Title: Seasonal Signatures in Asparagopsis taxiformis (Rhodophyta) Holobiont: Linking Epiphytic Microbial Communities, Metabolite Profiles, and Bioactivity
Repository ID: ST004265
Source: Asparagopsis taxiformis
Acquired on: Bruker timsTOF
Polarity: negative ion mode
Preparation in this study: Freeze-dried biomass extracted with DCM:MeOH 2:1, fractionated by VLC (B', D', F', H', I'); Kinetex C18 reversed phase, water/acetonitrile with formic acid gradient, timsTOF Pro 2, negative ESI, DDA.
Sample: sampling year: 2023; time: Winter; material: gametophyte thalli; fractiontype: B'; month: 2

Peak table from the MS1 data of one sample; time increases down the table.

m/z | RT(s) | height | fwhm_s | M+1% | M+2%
452.812 | 14 | 1.2e3 | 5 | - | -
306.898 | 16 | 1.3e3 | 9 | - | -
255.233 | 17 | 1.4e3 | 7 | - | -
235.906 | 18 | 1.4e3 | 12 | - | -
115.004 | 29 | 2.6e3 | 7 | - | -
396.759 | 31 | 3.0e3 | 7 | - | -
294.803 | 31 | 2.1e3 | 7 | - | -
255.233 | 36 | 1.6e3 | 29 | - | -
416.783 | 43 | 2.0e3 | 13 | - | -
194.943 | 43 | 1.6e3 | 8 | - | -
388.664 | 44 | 2.5e3 | 18 | - | -
390.662 | 44 | 2.5e3 | 18 | - | -
378.708 | 44 | 2.1e3 | 12 | - | -
227.831 | 44 | 1.6e3 | 19 | - | -
517.567 | 44 | 1.2e3 | 9 | - | -
299.876 | 46 | 1.7e3 | 18 | - | -
515.569 | 46 | 1.6e3 | 7 | - | -
260.883 | 47 | 2.3e3 | 86 | - | -
421.739 | 47 | 1.8e3 | 9 | - | -
524.672 | 47 | 1.4e3 | 9 | - | -
172.941 | 47 | 1.4e3 | 11 | - | -
304.833 | 49 | 2.4e3 | 39 | - | -
306.848 | 49 | 1.1e3 | 7 | - | -
306.830 | 50 | 2.1e3 | 35 | - | -
308.845 | 50 | 1.4e3 | 9 | - | -
316.793 | 51 | 1.7e3 | 12 | - | -
262.846 | 51 | 1.5e3 | 8 | - | -
202.877 | 53 | 1.9e3 | 72 | - | -
126.954 | 53 | 1.6e3 | 18 | - | -
448.642 | 56 | 2.3e3 | 34 | - | -
124.957 | 57 | 2.4e3 | 28 | - | -
446.641 | 58 | 3.0e3 | 61 | - | -
404.725 | 58 | 2.0e3 | 19 | - | -
531.630 | 61 | 2.6e3 | 19 | - | -
388.736 | 62 | 1.2e3 | 6 | - | -
292.774 | 74 | 1.3e3 | 14 | - | -
210.887 | 77 | 1.1e3 | 7 | - | -
174.993 | 80 | 1.2e3 | 11 | - | -
242.831 | 85 | 1.1e3 | 7 | - | -
158.918 | 87 | 2.0e3 | 44 | - | -
160.915 | 89 | 2.2e3 | 44 | - | -
121.030 | 92 | 1.1e3 | 11 | - | -
244.932 | 95 | 2.3e3 | 17 | - | -
174.993 | 107 | 1.6e3 | 42 | - | -
255.234 | 110 | 1.1e3 | 10 | - | -
138.940 | 112 | 1.2e3 | 13 | - | -
170.845 | 114 | 1.3e3 | 12 | - | -
434.844 | 116 | 1.3e3 | 5 | - | -
262.909 | 125 | 1.1e3 | 6 | - | -
312.915 | 128 | 1.0e3 | 10 | - | -
116.951 | 134 | 1.4e3 | 15 | - | -
304.832 | 141 | 2.1e3 | 65 | - | -
306.830 | 142 | 2.2e3 | 77 | - | -
255.233 | 148 | 1.2e3 | 14 | - | -
264.926 | 152 | 1.2e3 | 15 | - | -
194.906 | 159 | 1.4e3 | 7 | - | -
176.936 | 160 | 2.0e3 | 163 | - | -
156.943 | 164 | 1.9e3 | 84 | - | -
174.993 | 164 | 1.4e3 | 11 | - | -
434.844 | 165 | 1.3e3 | 18 | - | -
206.862 | 183 | 1.3e3 | 17 | - | -
434.845 | 186 | 1.5e3 | 9 | - | -
194.906 | 200 | 1.3e3 | 5 | - | -
172.843 | 201 | 1.6e3 | 30 | - | -
262.908 | 212 | 1.4e3 | 12 | - | -
202.868 | 213 | 1.7e3 | 23 | - | -
162.960 | 213 | 1.2e3 | 21 | - | -
255.234 | 215 | 1.5e3 | 22 | - | -
116.951 | 216 | 1.6e3 | 11 | - | -
206.862 | 218 | 1.2e3 | 14 | - | -
192.879 | 219 | 1.5e3 | 14 | - | -
194.876 | 220 | 2.0e3 | 26 | - | -
194.906 | 224 | 1.6e3 | 21 | - | -
246.928 | 226 | 2.8e3 | 34 | - | -
144.976 | 226 | 1.9e3 | 129 | - | -
174.993 | 227 | 1.2e3 | 7 | - | -
156.943 | 232 | 1.7e3 | 119 | - | -
164.899 | 233 | 1.5e3 | 10 | - | -
276.818 | 234 | 1.4e3 | 9 | - | -
262.908 | 235 | 1.5e3 | 27 | - | -
274.821 | 237 | 2.0e3 | 29 | - | -
291.897 | 237 | 1.3e3 | 19 | - | -
194.906 | 238 | 1.4e3 | 22 | - | -
288.888 | 239 | 2.5e3 | 131 | - | -
270.943 | 245 | 1.2e3 | 13 | - | -
416.842 | 246 | 1.2e3 | 11 | - | -
306.898 | 248 | 1.5e3 | 53 | - | -
264.926 | 248 | 1.3e3 | 10 | - | -
434.845 | 251 | 2.0e3 | 126 | - | -
500.816 | 251 | 1.7e3 | 93 | - | -
164.899 | 251 | 1.2e3 | 12 | - | -
398.756 | 252 | 2.2e3 | 25 | - | -
238.826 | 252 | 1.7e3 | 17 | - | -
400.754 | 256 | 1.3e3 | 11 | - | -
420.188 | 257 | 2.8e3 | 7 | - | -
270.943 | 261 | 1.4e3 | 11 | - | -
116.951 | 262 | 1.5e3 | 11 | - | -
376.908 | 263 | 1.0e3 | 6 | - | -
162.901 | 267 | 1.5e3 | 7 | - | -
506.833 | 268 | 1.5e3 | 74 | - | -
204.971 | 268 | 1.5e3 | 40 | - | -
270.943 | 270 | 1.3e3 | 12 | - | -
201.026 | 270 | 1.2e3 | 6 | - | -
286.771 | 271 | 2.0e3 | 14 | - | -
172.843 | 273 | 1.5e3 | 9 | - | -
376.908 | 273 | 1.3e3 | 9 | - | -
306.898 | 274 | 1.4e3 | 23 | - | -
114.896 | 274 | 1.2e3 | 6 | - | -
280.778 | 275 | 2.4e3 | 19 | - | -
250.854 | 275 | 1.9e3 | 34 | - | -
116.893 | 275 | 1.5e3 | 20 | - | -
120.910 | 276 | 1.4e3 | 34 | - | -
280.047 | 281 | 2.4e3 | 9 | - | -
350.871 | 282 | 1.8e3 | 108 | - | -
164.899 | 283 | 1.2e3 | 10 | - | -
312.823 | 284 | 1.9e3 | 13 | - | -
416.843 | 288 | 1.5e3 | 45 | - | -
239.166 | 289 | 2.2e3 | 5 | - | -
209.155 | 293 | 1.8e3 | 13 | - | -
144.965 | 295 | 1.6e3 | 141 | - | -
253.145 | 298 | 2.7e3 | 18 | - | -
182.989 | 298 | 1.7e3 | 51 | - | -
298.821 | 298 | 1.6e3 | 6 | - | -
312.823 | 298 | 1.5e3 | 25 | - | -
430.829 | 300 | 1.9e3 | 8 | - | -
332.720 | 300 | 1.3e3 | 12 | - | -
204.971 | 303 | 1.3e3 | 10 | - | -
181.135 | 304 | 2.4e3 | 7 | - | -
380.715 | 304 | 2.3e3 | 131 | - | -
402.834 | 304 | 2.2e3 | 7 | - | -
284.742 | 304 | 1.3e3 | 7 | - | -
299.045 | 308 | 1.6e3 | 25 | - | -
500.861 | 310 | 2.0e3 | 9 | - | -
120.910 | 311 | 1.6e3 | 6 | - | -
172.843 | 312 | 1.8e3 | 35 | - | -
156.944 | 314 | 1.3e3 | 7 | - | -
241.075 | 315 | 1.5e3 | 25 | - | -
288.888 | 317 | 1.2e3 | 14 | - | -
204.971 | 319 | 1.2e3 | 9 | - | -
261.060 | 320 | 2.9e3 | 33 | - | -
166.958 | 321 | 1.2e3 | 14 | - | -
376.669 | 322 | 3.1e3 | 38 | - | -
221.068 | 322 | 2.8e3 | 19 | - | -
372.714 | 322 | 1.9e3 | 58 | - | -
301.053 | 322 | 1.6e3 | 24 | - | -
312.824 | 322 | 1.5e3 | 30 | - | -
368.677 | 323 | 2.7e3 | 40 | - | -
500.125 | 325 | 3.0e3 | 8 | - | -
480.174 | 325 | 2.4e3 | 6 | - | -
621.023 | 325 | 1.7e3 | 26 | - | -
637.018 | 328 | 2.0e3 | 17 | - | -
288.738 | 333 | 1.6e3 | 69 | - | -
188.906 | 334 | 2.0e3 | 120 | - | -
376.710 | 335 | 3.1e3 | 62 | - | -
157.051 | 335 | 1.6e3 | 16 | - | -
244.906 | 336 | 2.1e3 | 191 | - | -
434.846 | 339 | 1.1e3 | 11 | - | -
309.118 | 341 | 2.1e3 | 6 | - | -
161.101 | 343 | 1.4e3 | 6 | - | -
310.878 | 344 | 1.9e3 | 126 | - | -
506.833 | 344 | 1.6e3 | 31 | - | -
487.064 | 345 | 2.0e3 | 5 | - | -
103.004 | 345 | 1.2e3 | 14 | - | -
532.854 | 346 | 1.9e3 | 6 | - | -
486.864 | 346 | 1.9e3 | 5 | - | -
248.816 | 346 | 1.8e3 | 48 | - | -
117.929 | 346 | 1.8e3 | 4 | - | -
404.940 | 347 | 3.0e3 | 6 | - | -
472.866 | 347 | 2.4e3 | 8 | - | -
256.828 | 347 | 2.1e3 | 12 | - | -
482.869 | 347 | 2.0e3 | 8 | - | -
166.898 | 347 | 1.6e3 | 15 | - | -
208.830 | 347 | 1.0e3 | 5 | - | -
170.945 | 348 | 1.9e3 | 5 | - | -
172.943 | 348 | 1.6e3 | 4 | - | -
267.161 | 350 | 2.3e3 | 5 | - | -
340.751 | 352 | 1.3e3 | 34 | - | -
100.986 | 355 | 2.4e3 | 297 | - | -
294.180 | 355 | 1.9e3 | 6 | - | -
416.843 | 357 | 1.5e3 | 34 | - | -
385.104 | 358 | 1.9e3 | 5 | - | -
762.915 | 358 | 1.7e3 | 13 | - | -
440.861 | 359 | 2.6e3 | 39 | - | -
172.843 | 359 | 1.3e3 | 19 | - | -
166.958 | 360 | 1.7e3 | 111 | - | -
422.658 | 362 | 1.8e3 | 51 | - | -
103.004 | 362 | 1.5e3 | 7 | - | -
157.051 | 362 | 1.4e3 | 6 | - | -
360.755 | 363 | 2.6e3 | 7 | - | -
362.753 | 363 | 2.3e3 | 8 | - | -
416.664 | 363 | 1.8e3 | 54 | - | -
380.714 | 364 | 1.3e3 | 14 | - | -
511.365 | 366 | 2.7e3 | 7 | - | -
218.932 | 367 | 2.6e3 | 6 | - | -
209.155 | 367 | 1.8e3 | 7 | - | -
605.028 | 367 | 1.7e3 | 22 | - | -
776.905 | 367 | 1.2e3 | 5 | - | -
312.824 | 368 | 1.1e3 | 14 | - | -
178.844 | 369 | 2.3e3 | 4 | - | -
180.842 | 369 | 2.1e3 | 7 | - | -
120.909 | 369 | 1.8e3 | 8 | - | -
118.911 | 369 | 1.7e3 | 12 | - | -
288.738 | 369 | 1.6e3 | 8 | - | -
142.918 | 369 | 1.5e3 | 7 | - | -
284.742 | 371 | 2.2e3 | 69 | - | -
290.848 | 371 | 1.4e3 | 7 | - | -
269.213 | 373 | 1.9e3 | 12 | - | -
828.844 | 374 | 1.6e3 | 13 | - | -
324.908 | 376 | 3.1e3 | 9 | - | -
328.904 | 376 | 3.0e3 | 8 | - | -
372.118 | 376 | 2.0e3 | 5 | - | -
520.825 | 376 | 1.5e3 | 6 | - | -
420.105 | 377 | 2.7e3 | 5 | - | -
438.901 | 377 | 1.8e3 | 5 | - | -
518.827 | 379 | 2.6e3 | 9 | - | -
328.880 | 379 | 1.7e3 | 22 | - | -
746.920 | 379 | 1.3e3 | 17 | - | -
270.943 | 379 | 1.2e3 | 11 | - | -
312.823 | 379 | 1.1e3 | 11 | - | -
350.871 | 380 | 1.9e3 | 132 | - | -
103.004 | 380 | 1.5e3 | 12 | - | -
415.115 | 381 | 1.7e3 | 4 | - | -
241.218 | 381 | 1.5e3 | 23 | - | -
195.139 | 381 | 1.3e3 | 5 | - | -
162.960 | 382 | 2.5e3 | 251 | - | -
117.929 | 382 | 1.7e3 | 16 | - | -
140.978 | 384 | 2.8e3 | 138 | - | -
310.878 | 384 | 2.1e3 | 88 | - | -
506.833 | 384 | 1.8e3 | 26 | - | -
394.852 | 384 | 1.2e3 | 17 | - | -
682.938 | 385 | 2.0e3 | 31 | - | -
684.938 | 385 | 1.9e3 | 33 | - | -
686.969 | 385 | 1.3e3 | 7 | - | -
259.192 | 386 | 1.7e3 | 18 | - | -
670.957 | 388 | 1.8e3 | 12 | - | -
668.959 | 389 | 2.1e3 | 12 | - | -
166.898 | 389 | 1.6e3 | 49 | - | -
596.747 | 390 | 2.2e3 | 6 | - | -
516.821 | 390 | 1.8e3 | 12 | - | -
459.043 | 390 | 1.5e3 | 8 | - | -
598.746 | 390 | 1.2e3 | 4 | - | -
644.734 | 391 | 3.0e3 | 6 | - | -
642.736 | 391 | 2.8e3 | 6 | - | -
756.937 | 391 | 1.7e3 | 10 | - | -
862.869 | 392 | 2.3e3 | 10 | - | -
271.228 | 395 | 2.9e3 | 9 | - | -
730.925 | 397 | 3.0e3 | 28 | - | -
735.959 | 397 | 2.9e3 | 14 | - | -
814.881 | 397 | 2.2e3 | 12 | - | -
328.923 | 399 | 2.6e3 | 16 | - | -
330.921 | 399 | 1.9e3 | 8 | - | -
216.833 | 399 | 1.6e3 | 8 | - | -
221.155 | 399 | 1.4e3 | 8 | - | -
424.668 | 402 | 3.1e3 | 8 | - | -
236.756 | 402 | 3.0e3 | 7 | - | -
242.750 | 402 | 2.7e3 | 6 | - | -
422.670 | 402 | 2.2e3 | 6 | - | -
894.813 | 402 | 2.0e3 | 16 | - | -
326.925 | 402 | 1.3e3 | 12 | - | -
716.967 | 404 | 1.2e3 | 11 | - | -
380.714 | 406 | 2.5e3 | 24 | - | -
292.774 | 407 | 1.4e3 | 36 | - | -
878.818 | 408 | 2.2e3 | 6 | - | -
686.953 | 408 | 1.6e3 | 9 | - | -
902.800 | 408 | 1.4e3 | 12 | - | -
684.953 | 409 | 1.8e3 | 8 | - | -
334.726 | 412 | 2.0e3 | 41 | - | -
506.833 | 413 | 1.5e3 | 15 | - | -
596.653 | 414 | 2.8e3 | 5 | - | -
332.728 | 415 | 2.0e3 | 44 | - | -
516.812 | 416 | 1.8e3 | 4 | - | -
644.725 | 417 | 2.7e3 | 6 | - | -
878.817 | 418 | 1.5e3 | 5 | - | -
270.943 | 418 | 1.2e3 | 11 | - | -
439.110 | 419 | 2.8e3 | 5 | - | -
751.909 | 419 | 2.5e3 | 18 | - | -
613.030 | 419 | 2.4e3 | 16 | - | -
208.909 | 422 | 2.0e3 | 104 | - | -
103.004 | 422 | 1.7e3 | 36 | - | -
269.213 | 425 | 2.4e3 | 12 | - | -
555.285 | 425 | 2.1e3 | 7 | - | -
525.072 | 425 | 1.8e3 | 4 | - | -
114.935 | 425 | 1.3e3 | 5 | - | -
274.182 | 426 | 2.3e3 | 8 | - | -
810.835 | 429 | 2.3e3 | 17 | - | -
795.859 | 429 | 2.0e3 | 10 | - | -
808.835 | 429 | 1.9e3 | 16 | - | -
338.725 | 429 | 1.9e3 | 5 | - | -
814.856 | 429 | 1.6e3 | 13 | - | -
758.893 | 431 | 2.3e3 | 13 | - | -
340.723 | 431 | 2.1e3 | 6 | - | -
186.926 | 431 | 1.8e3 | 10 | - | -
210.887 | 431 | 1.4e3 | 18 | - | -
864.857 | 431 | 1.4e3 | 6 | - | -
660.882 | 432 | 2.9e3 | 10 | - | -
742.807 | 432 | 2.4e3 | 5 | - | -
788.794 | 432 | 2.1e3 | 5 | - | -
134.895 | 432 | 1.3e3 | 7 | - | -
235.135 | 433 | 3.0e3 | 5 | - | -
740.808 | 433 | 1.8e3 | 7 | - | -
797.857 | 434 | 1.7e3 | 9 | - | -
319.232 | 434 | 1.5e3 | 8 | - | -
240.793 | 435 | 2.8e3 | 7 | - | -
860.852 | 435 | 2.0e3 | 13 | - | -
258.844 | 435 | 1.7e3 | 4 | - | -
184.823 | 435 | 1.5e3 | 4 | - | -
388.670 | 436 | 2.0e3 | 5 | - | -
180.827 | 436 | 1.6e3 | 5 | - | -
286.740 | 436 | 1.6e3 | 18 | - | -
335.224 | 437 | 2.9e3 | 5 | - | -
295.229 | 437 | 2.9e3 | 9 | - | -
380.678 | 437 | 2.3e3 | 4 | - | -
244.907 | 437 | 1.6e3 | 31 | - | -
844.874 | 437 | 1.4e3 | 6 | - | -
287.223 | 439 | 3.1e3 | 53 | - | -
222.915 | 440 | 1.3e3 | 9 | - | -
118.913 | 441 | 1.3e3 | 9 | - | -
762.951 | 444 | 2.0e3 | 25 | - | -
299.260 | 444 | 1.5e3 | 7 | - | -
506.833 | 445 | 1.3e3 | 10 | - | -
218.831 | 446 | 1.3e3 | 16 | - | -
227.202 | 448 | 1.1e3 | 9 | - | -
160.843 | 450 | 2.3e3 | 5 | - | -
210.888 | 450 | 1.5e3 | 15 | - | -
457.742 | 451 | 1.6e3 | 8 | - | -
103.004 | 451 | 1.2e3 | 13 | - | -
926.838 | 452 | 1.9e3 | 15 | - | -
665.085 | 452 | 1.4e3 | 6 | - | -
858.836 | 452 | 1.2e3 | 10 | - | -
754.923 | 454 | 1.6e3 | 7 | - | -
760.910 | 455 | 2.2e3 | 8 | - | -
782.893 | 455 | 1.5e3 | 11 | - | -
287.114 | 456 | 2.6e3 | 4 | - | -
792.917 | 456 | 1.8e3 | 7 | - | -
470.756 | 457 | 2.7e3 | 4 | - | -
381.233 | 457 | 2.5e3 | 5 | - | -
337.239 | 458 | 2.0e3 | 4 | - | -
246.899 | 458 | 1.3e3 | 11 | - | -
166.898 | 459 | 2.0e3 | 92 | - | -
471.162 | 460 | 2.7e3 | 8 | - | -
531.182 | 460 | 2.5e3 | 7 | - | -
507.139 | 460 | 2.4e3 | 4 | - | -
876.803 | 461 | 2.6e3 | 14 | - | -
836.864 | 461 | 2.4e3 | 16 | - | -
838.864 | 461 | 1.9e3 | 15 | - | -
698.969 | 461 | 1.8e3 | 10 | - | -
780.894 | 463 | 2.7e3 | 7 | - | -
700.968 | 463 | 2.0e3 | 9 | - | -
251.202 | 465 | 2.1e3 | 7 | - | -
240.793 | 465 | 1.7e3 | 29 | - | -
666.945 | 466 | 1.6e3 | 11 | - | -
842.843 | 467 | 2.2e3 | 26 | - | -
806.977 | 467 | 1.6e3 | 9 | - | -
1012.765 | 468 | 2.2e3 | 20 | - | -
750.906 | 468 | 1.6e3 | 6 | - | -
134.895 | 469 | 1.6e3 | 32 | - | -
792.961 | 469 | 1.5e3 | 10 | - | -
246.899 | 469 | 1.5e3 | 16 | - | -
310.879 | 469 | 1.3e3 | 12 | - | -
447.138 | 471 | 2.9e3 | 10 | - | -
466.923 | 471 | 1.2e3 | 8 | - | -
922.827 | 472 | 1.8e3 | 11 | - | -
114.935 | 472 | 1.3e3 | 11 | - | -
221.154 | 478 | 1.8e3 | 25 | - | -
218.831 | 478 | 1.3e3 | 19 | - | -
894.849 | 480 | 2.6e3 | 22 | - | -
210.888 | 480 | 2.5e3 | 14 | - | -
351.781 | 482 | 2.4e3 | 5 | - | -
694.957 | 482 | 1.0e3 | 9 | - | -
353.234 | 485 | 2.2e3 | 6 | - | -
534.409 | 485 | 2.1e3 | 6 | - | -
376.297 | 485 | 1.7e3 | 7 | - | -
277.218 | 486 | 3.0e3 | 7 | - | -
520.394 | 486 | 2.8e3 | 9 | - | -
686.309 | 486 | 1.6e3 | 7 | - | -
286.740 | 488 | 2.1e3 | 58 | - | -
188.906 | 488 | 1.4e3 | 16 | - | -
321.208 | 490 | 2.8e3 | 5 | - | -
429.692 | 491 | 2.6e3 | 4 | - | -
433.688 | 491 | 2.3e3 | 4 | - | -
622.501 | 492 | 3.0e3 | 6 | - | -
626.496 | 492 | 2.8e3 | 4 | - | -
339.291 | 492 | 1.8e3 | 4 | - | -
716.943 | 492 | 1.3e3 | 6 | - | -
114.934 | 493 | 1.9e3 | 19 | - | -
828.894 | 493 | 1.4e3 | 5 | - | -
876.884 | 494 | 1.8e3 | 12 | - | -
321.888 | 496 | 2.9e3 | 5 | - | -
732.896 | 497 | 2.4e3 | 16 | - | -
603.048 | 497 | 2.4e3 | 11 | - | -
221.155 | 498 | 1.8e3 | 24 | - | -
301.160 | 499 | 2.4e3 | 5 | - | -
537.168 | 499 | 1.3e3 | 5 | - | -
499.193 | 500 | 2.2e3 | 7 | - | -
559.214 | 502 | 1.9e3 | 6 | - | -
433.332 | 503 | 2.7e3 | 6 | - | -
794.891 | 503 | 1.9e3 | 14 | - | -
443.142 | 503 | 1.8e3 | 49 | - | -
320.896 | 503 | 1.8e3 | 9 | - | -
345.283 | 503 | 1.1e3 | 7 | - | -
